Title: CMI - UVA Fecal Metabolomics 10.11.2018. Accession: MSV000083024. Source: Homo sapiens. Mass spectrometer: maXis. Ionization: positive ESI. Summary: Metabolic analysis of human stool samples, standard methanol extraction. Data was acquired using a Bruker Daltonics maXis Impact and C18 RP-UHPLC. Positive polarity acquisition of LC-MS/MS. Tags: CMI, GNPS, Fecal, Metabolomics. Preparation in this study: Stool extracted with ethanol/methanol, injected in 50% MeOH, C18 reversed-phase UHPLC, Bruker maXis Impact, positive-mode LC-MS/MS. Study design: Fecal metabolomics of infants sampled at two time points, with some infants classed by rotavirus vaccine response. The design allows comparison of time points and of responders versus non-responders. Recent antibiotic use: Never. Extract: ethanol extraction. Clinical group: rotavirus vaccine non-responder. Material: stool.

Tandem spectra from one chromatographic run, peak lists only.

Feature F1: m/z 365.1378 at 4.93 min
92.0571 11
105.0316 20
114.0673 11
121.1000 16
126.0501 13
139.1106 14
176.0542 13
195.1404 15
197.0658 13
209.1601 10
212.9844 12
243.1019 23
306.2975 11
341.1409 12
347.2555 12
351.2578 11
363.2631 17
365.1357 100

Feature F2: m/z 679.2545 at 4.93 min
83.0483 5
85.0264 6
109.1059 5
163.0758 5
243.1015 5
245.2418 4
317.2405 4
337.1046 51
338.1057 9
365.1392 100
365.1929 5
366.1403 19
367.1920 5
391.0865 5
400.2469 5
515.3230 6
677.3932 4
677.4403 4

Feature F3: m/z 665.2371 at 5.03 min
89.0587 3
149.0591 2
155.1005 2
177.1159 2
337.1060 58
338.1082 10
351.1226 100
352.1258 16
353.1259 3

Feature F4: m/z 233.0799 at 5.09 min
101.0236 7
102.0274 8
106.0373 10
116.0070 12
125.0581 9
125.0958 6
133.0494 10
146.9795 10
151.0255 11
157.0849 12
160.9915 7
178.9861 10
179.1472 10
186.1058 12
189.0369 7
189.0810 11
193.0218 11
233.0827 100

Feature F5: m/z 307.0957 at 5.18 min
83.0846 12
91.0553 16
105.0345 29
107.0691 14
116.0240 14
140.1206 21
149.0606 26
153.0986 20
163.0771 100
172.1055 13
190.1243 12
193.1250 12
276.0797 15
277.0930 16
288.1978 19
289.1930 12
305.3146 13
307.0995 58

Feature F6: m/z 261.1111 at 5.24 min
81.0712 10
100.0508 9
117.0686 9
122.0654 7
135.1215 7
169.0162 12
173.0909 11
178.1608 5
192.9968 6
197.0106 5
215.0217 7
217.1432 5
219.0363 11
241.0528 5
243.1995 5
248.1588 11
261.1144 100

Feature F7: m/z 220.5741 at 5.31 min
77.0351 8
81.0338 5
93.0749 5
105.0338 100
106.0388 9
107.9797 6
110.9535 4
130.0679 5
132.9790 6
145.1020 4
147.9844 9
160.9927 7
179.0042 7
197.0110 10
203.1087 4
209.0583 6
215.0281 17
216.0273 6

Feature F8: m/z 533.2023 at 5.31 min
105.0333 32
121.0648 3
149.0597 4
160.9906 3
163.0778 17
164.0794 3
179.0005 5
197.0135 7
215.0128 3
217.1199 2
362.1283 100
363.1262 7
364.1268 5
381.1018 3
503.1361 13
504.1392 4
531.3401 5
531.3707 3

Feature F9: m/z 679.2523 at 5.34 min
105.0364 3
337.1072 100
338.1082 20
339.1152 4
365.1372 55
366.1414 7
367.1353 2

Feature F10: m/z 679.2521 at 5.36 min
87.0434 8
89.0596 9
121.0984 5
133.0887 12
221.1167 4
277.2189 4
335.1913 6
337.0162 5
337.1058 100
338.1133 15
339.1190 6
353.2016 4
365.1396 58
366.1428 17
676.3973 11
676.9013 4
677.3452 4
677.4100 5

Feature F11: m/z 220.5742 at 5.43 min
77.0385 10
95.0487 5
96.9684 3
104.9942 3
105.0345 100
120.9943 3
147.9805 7
148.0613 3
160.9908 9
163.0771 14
179.0005 17
188.9868 3
197.0139 17
204.0227 3
206.1891 5
212.9833 5
213.0103 4
215.0228 26

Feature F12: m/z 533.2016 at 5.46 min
105.0339 51
106.0369 5
149.0615 3
160.9916 10
163.0765 36
164.0797 3
179.0025 10
197.0134 9
215.0238 6
301.1103 22
362.1289 100
363.1321 11
364.1286 2
381.0994 3
399.1125 5
503.1392 18
504.1436 5
521.1501 6

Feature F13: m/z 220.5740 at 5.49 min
77.0382 3
81.0321 6
82.9561 5
104.8744 2
105.0340 100
106.0373 12
107.0381 3
107.0809 3
134.9789 3
147.9843 4
160.9921 16
163.0770 24
173.0510 3
179.0027 17
184.0079 4
197.0114 16
215.0253 15
218.0702 4

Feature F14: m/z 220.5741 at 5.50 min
77.0379 8
81.0314 6
98.0286 3
105.0336 100
106.0364 5
117.0037 7
147.9837 8
160.9937 6
163.0790 36
167.0028 4
179.0038 27
180.0064 8
182.9952 4
184.9913 4
197.0148 24
199.0087 4
215.0248 20
218.0522 3

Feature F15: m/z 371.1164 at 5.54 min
77.0387 3
91.0535 3
105.0342 100
106.0369 5
163.0766 79
164.0812 10
277.0378 2
311.0579 3
341.0328 3

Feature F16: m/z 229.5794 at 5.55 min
77.0376 22
94.0802 9
105.0339 100
110.0392 7
120.9997 6
133.0172 7
148.0893 6
149.0149 6
155.1463 8
157.8021 6
160.9907 22
165.9952 9
179.0021 38
197.0121 82
209.0690 33
215.0237 19
218.0722 8
222.9664 6

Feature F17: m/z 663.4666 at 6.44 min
81.0720 1
83.0850 1
89.0606 2
97.0669 1
125.0572 1
145.1038 3
155.0910 1
187.1065 1
277.2205 2
295.1563 1
338.2789 1
349.1927 1
356.3496 1
365.1528 2
387.2350 1
643.5292 1
661.3943 1
663.4651 100

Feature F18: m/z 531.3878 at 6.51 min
111.0820 2
139.0743 2
159.1194 2
174.1281 2
183.0230 2
188.9478 2
207.1762 1
226.1371 2
233.1195 4
317.2087 2
329.2128 2
339.2484 2
363.2225 2
400.2846 1
445.7635 2
451.4876 1
529.3562 6
531.3868 100

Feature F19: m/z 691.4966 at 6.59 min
125.0045 4
155.0669 4
166.0529 4
170.9778 3
227.1320 11
234.9711 3
275.2072 4
330.1872 3
399.2551 4
415.2168 5
451.2704 7
504.2725 4
576.4150 4
678.3935 4
687.4904 3
688.5695 5
689.4370 5
691.4953 100

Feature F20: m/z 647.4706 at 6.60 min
93.0657 2
117.0891 2
119.0885 3
125.1003 4
134.0912 3
147.1218 3
154.0961 3
171.0288 3
188.9698 4
191.0018 4
211.1509 2
249.1502 2
337.1097 30
337.9652 2
338.1062 7
491.3412 3
645.4114 5
647.4716 100

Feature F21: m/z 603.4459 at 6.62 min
89.0623 3
123.0802 3
133.1041 4
137.0956 3
145.1044 2
174.0110 3
191.0224 3
197.0147 3
304.9045 2
365.1339 4
367.1384 4
368.1821 2
587.3868 2
600.3686 3
601.1981 3
601.3701 4
601.9102 3
603.4446 100

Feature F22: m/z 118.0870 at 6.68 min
76.9337 11
98.0079 5
106.0099 5
107.0204 5
118.0851 100

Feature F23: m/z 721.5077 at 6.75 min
89.0607 4
119.0824 3
131.0875 3
235.1661 2
263.1374 3
284.2739 2
307.2664 2
365.1534 2
384.3305 2
421.2560 2
443.2771 2
465.2335 3
493.3409 3
561.2593 2
568.2798 2
718.4268 3
719.4514 15
721.5096 100

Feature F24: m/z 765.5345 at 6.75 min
89.0642 4
97.1037 5
107.0479 4
125.0997 5
163.0734 8
166.0858 6
195.1431 4
277.2156 4
337.1066 4
441.2031 6
449.3096 14
745.5010 4
761.5241 4
763.4416 5
763.4821 12
763.5240 9
763.5851 4
765.5313 100

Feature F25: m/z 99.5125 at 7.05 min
78.9988 8
88.0049 26
89.0053 13
91.9879 10
94.0306 11
97.0095 100
98.0047 19

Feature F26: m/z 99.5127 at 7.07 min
79.0004 21
83.9965 3
88.0077 13
89.0002 15
89.9496 6
94.9461 7
97.0100 100
97.9556 9
98.0098 23

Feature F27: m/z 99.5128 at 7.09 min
83.9964 7
88.0050 27
89.0011 7
97.0106 100
98.0075 23

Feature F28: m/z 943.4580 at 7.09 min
117.0708 5
215.0419 4
259.0353 8
315.0983 17
443.1778 4
471.1808 4
474.2744 4
499.2443 8
501.2590 8
527.2469 10
545.2455 10
546.2497 5
601.3134 100
602.3181 27
603.3257 9
779.5643 3
781.5757 4
941.5964 4

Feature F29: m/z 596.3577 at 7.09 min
134.9849 42
145.0055 49
152.9930 39
159.0193 34
179.0702 99
180.9922 100
188.9945 58
216.9924 74
235.0036 47
259.0339 66
262.9947 65
287.1026 34
315.0960 89
319.0581 49
449.1938 90
505.2555 49
527.2377 38
579.3391 49

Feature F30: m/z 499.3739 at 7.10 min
93.0713 11
121.0633 7
184.9928 7
189.1671 10
191.1854 14
193.0030 8
195.1211 9
199.1473 7
227.1310 7
252.2427 8
302.1441 7
339.3095 8
386.2690 6
439.3596 11
483.3898 7
497.3592 7
497.3798 7
499.3767 100

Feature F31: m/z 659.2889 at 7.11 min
99.0437 13
123.0828 13
144.0887 9
155.9883 9
161.0779 9
171.0539 13
177.1194 10
222.0905 10
241.1316 11
247.8679 9
266.8376 10
377.1968 9
391.1619 10
568.3531 11
656.4500 16
657.3416 13
657.4608 11
659.2933 100

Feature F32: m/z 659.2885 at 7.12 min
115.0687 6
133.1066 8
135.1112 5
140.9843 11
143.0044 6
251.0977 6
256.1235 5
271.1678 5
281.1207 5
315.1956 6
352.0879 8
352.1837 7
359.1980 5
400.1588 5
638.6320 6
639.6156 6
657.4468 6
659.2910 100

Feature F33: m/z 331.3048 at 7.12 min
91.0549 13
92.0602 12
93.0382 10
95.0432 8
98.9851 10
117.0722 12
126.9665 10
127.0931 10
145.1101 9
149.0618 100
160.9853 8
161.0583 12
161.1005 10
184.9892 10
185.0817 11
200.8579 14
216.0823 9
228.8513 11

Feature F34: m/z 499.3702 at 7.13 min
97.1001 6
116.0697 6
119.0872 6
126.9288 8
141.0182 6
158.8564 6
160.1210 8
175.1500 14
189.1603 15
191.1737 7
277.1892 6
379.3345 6
475.1850 6
479.3771 8
497.2828 10
497.3140 9
497.3653 14
499.3725 100

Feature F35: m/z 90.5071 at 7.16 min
83.9980 24
85.0213 26
88.0052 100
88.9991 48

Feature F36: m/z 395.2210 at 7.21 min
116.9767 16
126.9662 16
157.0204 15
170.9924 15
174.9948 21
177.0108 18
186.9860 16
189.0014 31
255.2151 23
258.0682 15
313.1715 37
331.1784 68
333.1754 21
337.1062 15
349.1927 100
352.1807 15
367.1999 71
369.2054 15

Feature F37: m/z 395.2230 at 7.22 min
140.9862 18
142.9979 25
149.0085 17
151.1506 18
152.9940 31
167.0433 20
170.9949 23
177.0069 24
184.9897 34
189.0060 41
261.1340 17
313.1708 28
331.1801 57
349.1928 100
351.1791 17
367.1969 83
368.2178 21
369.1996 42

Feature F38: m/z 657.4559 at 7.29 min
97.0975 1
133.0892 1
178.1146 2
186.0114 1
198.1064 1
269.1873 1
309.2831 1
310.2831 2
341.1796 2
423.3685 1
467.3527 2
468.3653 1
638.5960 4
654.4080 2
654.4739 1
655.3774 2
655.4467 2
657.4557 100

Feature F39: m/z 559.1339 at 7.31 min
91.0788 15
119.0498 17
152.0353 13
181.0724 12
207.0250 14
225.0553 20
226.0427 13
243.0431 20
284.0280 17
299.0587 12
301.0623 34
313.2719 12
314.2748 13
373.1009 35
432.2650 12
471.2975 16
499.3611 18
559.1386 100

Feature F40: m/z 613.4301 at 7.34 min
111.1147 3
112.0816 2
137.0965 2
151.1525 3
211.0938 2
245.1868 2
252.1844 3
279.1634 3
319.1831 2
354.1954 2
393.8946 2
425.3592 3
572.3176 3
595.5825 3
596.5455 2
610.3644 2
611.3091 3
613.4318 100

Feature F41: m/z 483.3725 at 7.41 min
81.0722 6
95.0868 13
97.1036 10
98.1049 8
125.0954 22
144.0002 7
172.1054 6
189.1125 42
217.1375 7
227.1248 14
239.2360 13
251.1310 8
261.0714 7
455.0851 7
467.3706 13
481.2306 8
481.3573 42
483.3719 100

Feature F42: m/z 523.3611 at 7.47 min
86.0949 3
135.1234 3
160.0400 3
165.1668 3
186.9919 4
227.0947 3
245.1377 3
275.2039 4
283.1920 3
309.2494 3
337.1116 3
439.3523 3
465.3391 5
490.0488 3
509.4096 5
521.3105 20
521.3922 6
523.3622 100

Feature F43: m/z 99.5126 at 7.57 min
78.9976 22
84.9459 12
88.0050 100
89.0049 20
95.9436 8
97.0104 87
98.0080 29

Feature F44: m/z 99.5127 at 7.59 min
78.9993 22
84.9909 4
88.0034 72
88.0259 11
88.9987 3
89.9524 7
96.0086 11
97.0099 100
98.0079 24

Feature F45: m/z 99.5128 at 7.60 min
78.9983 20
87.8623 5
88.0050 100
89.0014 23
93.0034 11
94.0003 9
97.0098 75
98.0060 28

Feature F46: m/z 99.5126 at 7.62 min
78.9994 7
88.0048 32
89.0002 10
91.0054 5
97.0109 100
98.0082 20

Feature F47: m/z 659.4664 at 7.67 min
81.0320 25
83.0849 19
99.0795 28
117.0912 100
157.1051 47
171.1006 32
175.1329 58
233.1709 21
291.2148 20
331.2115 23
389.2467 37
447.2919 20
505.3427 22
561.3690 21
563.3884 29
621.4099 26
638.6102 26
656.3431 18

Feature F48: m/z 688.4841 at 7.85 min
81.0290 65
99.0802 58
101.0937 37
107.0858 33
117.0904 100
157.1096 51
175.1322 48
186.1236 67
187.1331 27
215.1498 56
255.1631 29
331.2119 35
389.2476 44
447.2904 57
505.3378 52
563.3860 36
621.4131 77
679.4672 29

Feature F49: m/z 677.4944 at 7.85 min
99.0865 19
101.0975 19
108.0848 62
115.0771 19
117.0926 76
137.1089 43
166.1280 15
166.2137 15
179.1073 19
204.0905 19
213.1654 16
233.1722 16
337.0989 47
365.1371 100
367.2843 18
425.3190 32
675.4757 20
677.5018 19

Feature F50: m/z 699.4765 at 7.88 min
81.0322 4
102.0986 3
117.0898 5
135.1215 3
163.0759 4
165.0201 5
186.1247 4
214.0781 4
233.1501 5
239.0216 4
244.1684 5
321.1384 5
402.2363 5
447.2490 4
697.4135 17
697.4665 4
697.5097 5
699.4755 100

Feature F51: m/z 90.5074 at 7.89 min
88.0051 100
88.9871 14
89.0028 14

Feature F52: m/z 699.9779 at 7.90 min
81.0356 5
82.0381 5
99.0808 7
105.0709 6
123.0435 8
157.1047 5
194.1335 5
222.0831 5
222.9762 5
299.0705 5
314.9905 5
413.7371 5
505.3369 9
563.3743 6
632.0495 5
697.4167 30
698.4174 13
699.9787 100

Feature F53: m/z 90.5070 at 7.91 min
79.9969 21
83.9967 21
88.0047 100
89.0048 19

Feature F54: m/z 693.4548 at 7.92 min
87.0429 9
95.0871 6
97.1021 13
109.1031 7
119.0877 11
120.0829 8
125.0956 13
167.1489 12
211.1153 8
227.1298 12
246.1689 8
277.2175 8
345.2071 7
505.3813 7
507.3579 7
655.3041 7
691.4666 15
693.4528 100

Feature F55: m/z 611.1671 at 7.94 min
167.0546 23
207.0363 42
208.0289 20
225.0432 54
226.0426 38
227.0291 30
267.0005 51
268.9818 24
281.0480 22
285.0084 60
286.0071 19
299.0627 79
355.0739 100
356.0753 41
357.0659 42
371.1003 85
372.1052 28
609.3577 69

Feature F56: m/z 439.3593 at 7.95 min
95.0837 9
119.0848 8
123.0805 6
123.1184 7
131.0880 5
133.1046 8
145.0998 6
149.0947 6
149.1326 7
163.1154 5
173.0998 5
187.1138 7
187.1528 5
191.0068 5
203.1400 5
233.1879 6
342.1336 5
439.3550 100

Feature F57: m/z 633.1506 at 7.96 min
126.9830 10
145.1069 11
149.1373 9
172.1115 10
187.1498 9
191.0020 12
208.0418 11
209.0826 12
223.0631 40
226.0454 11
287.0153 13
346.2483 10
355.0897 10
357.0687 13
467.3195 9
630.4785 17
631.4526 15
633.1462 100

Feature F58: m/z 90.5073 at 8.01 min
88.0053 100
89.0015 39

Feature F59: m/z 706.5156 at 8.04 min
79.0647 23
87.0421 13
99.0824 27
102.0983 18
108.0858 100
117.0931 56
137.1066 33
138.0578 12
157.1232 21
163.1144 12
166.1267 37
175.1353 64
233.1744 41
309.2225 14
310.9388 12
365.1505 15
367.2634 19
702.9481 13

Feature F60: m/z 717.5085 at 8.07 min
81.0309 100
99.0796 70
117.0939 63
157.1031 32
157.1248 44
175.1364 35
186.1253 37
204.1590 40
331.2079 52
389.2485 47
390.2559 27
447.2936 83
503.3145 33
505.3368 80
563.3795 24
565.3955 36
621.4009 34
679.4644 35
